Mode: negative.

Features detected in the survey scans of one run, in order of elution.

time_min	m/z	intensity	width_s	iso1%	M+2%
1.28	1152.986	1.1e1	3	-	-
1.28	624.915	6.1e0	3	-	-
1.29	891.176	1.7e1	5	-	-
1.29	323.886	1.2e1	4	-	-
1.29	690.006	2.5e1	4	-	-
1.29	620.015	1.7e1	6	-	-
1.29	168.891	1.5e1	4	-	-
1.29	459.964	1.3e1	3	-	-
1.31	781.230	3.9e1	3	-	-
1.31	501.973	3.6e1	2	-	-
1.31	477.968	2.0e1	4	-	-
1.31	835.952	1.7e1	6	-	-
1.32	862.174	4.5e1	4	-	-
1.32	846.131	2.6e1	3	-	-
1.33	546.868	2.1e1	3	-	-
1.33	632.975	1.7e1	3	-	-
1.33	143.043	1.6e1	5	-	-
1.33	233.928	1.3e1	3	-	-
1.34	734.071	2.1e1	4	-	-
1.34	261.010	1.4e1	3	-	-
1.34	531.910	1.3e1	3	-	-
1.34	744.042	7.1e0	3	-	-
1.34	834.966	3.1e1	4	-	-
1.34	116.931	1.6e1	3	-	-
1.34	811.951	1.3e1	5	-	-
1.35	345.914	4.8e1	7	-	-
1.35	1422.108	3.6e1	4	-	-
1.35	360.144	2.1e1	4	-	-
1.35	602.971	1.8e1	4	-	-
1.35	1436.068	1.4e1	5	-	-
1.35	598.934	6.1e0	5	-	-
1.35	128.925	5.1e0	5	-	-
1.36	743.012	3.5e1	6	-	-
1.36	852.954	1.6e1	6	-	-
1.36	1166.965	1.5e1	5	-	-
1.36	134.971	1.3e1	6	-	-
1.36	1527.960	8.1e0	5	-	-
1.37	742.019	4.5e1	14	-	-
1.37	1114.045	4.5e1	4	-	-
1.37	226.875	2.2e1	8	-	-
1.37	475.937	1.6e1	4	-	-
1.37	163.065	6.1e0	3	-	-
1.38	740.031	4.5e1	7	-	-
1.38	508.904	4.5e1	5	-	-
1.38	807.930	2.6e1	5	-	-
1.38	240.997	2.5e1	7	-	-
1.38	359.221	1.8e1	13	-	-
1.38	765.963	1.7e1	4	-	-
1.38	696.111	1.7e1	2	-	-
1.38	546.859	1.7e1	4	-	-
1.38	145.053	1.6e1	6	-	-
1.38	778.970	1.6e1	4	-	-
1.38	330.975	1.4e1	3	-	-
1.38	1405.145	1.0e1	4	-	-
1.39	290.986	4.3e1	7	-	-
1.39	428.943	4.1e1	7	-	-
1.39	227.020	3.4e1	3	-	-
1.39	152.895	2.8e1	6	-	-
1.39	179.998	2.7e1	8	-	-
1.39	1098.052	1.6e1	6	-	-
1.39	1054.134	1.6e1	5	-	-
1.39	760.996	1.3e1	5	-	-
1.39	404.928	1.0e1	4	-	-
1.40	179.994	3.1e1	6	-	-
1.40	1159.082	1.6e1	3	-	-
1.40	849.895	1.2e1	7	-	-
1.40	482.902	9.1e0	4	-	-
1.40	128.930	7.1e0	4	-	-
1.40	1100.057	3.4e1	13	-	-
1.40	359.621	2.0e1	4	-	-
1.40	1383.183	1.7e1	4	-	-
1.40	357.140	1.5e1	4	-	-
1.40	581.143	9.6e0	3	-	-
1.41	1436.088	2.6e1	9	95	-
1.41	168.887	1.9e1	6	-	-
1.41	1694.249	1.6e1	3	-	-
1.41	1425.148	1.4e1	4	-	-
1.41	566.033	1.3e1	5	-	-
1.42	1056.119	3.9e1	3	67	-
1.42	230.939	9.1e0	5	-	-
1.43	721.024	3.3e1	5	-	-
1.43	691.004	2.9e1	4	-	-
1.43	1081.052	1.3e1	6	-	-
1.43	510.888	8.1e0	3	-	-
1.44	720.031	4.4e1	9	-	-
1.44	399.995	2.5e1	3	-	-
1.44	1227.919	6.1e0	5	-	-
1.45	692.009	2.5e1	3	-	-
1.45	479.950	2.1e1	5	-	-
1.45	554.916	3.6e1	8	-	-
1.45	357.765	2.8e1	3	-	-
1.45	1115.003	1.4e1	3	-	-
1.45	1058.113	1.2e1	6	-	-
1.46	143.046	4.6e1	8	-	-
1.46	689.072	4.5e1	4	-	-
1.46	1080.078	2.6e1	7	-	-
1.46	338.067	2.3e1	8	-	-
1.46	723.017	1.6e1	4	-	-
1.46	1160.051	1.4e1	4	-	-
1.46	1438.089	1.4e1	5	-	-
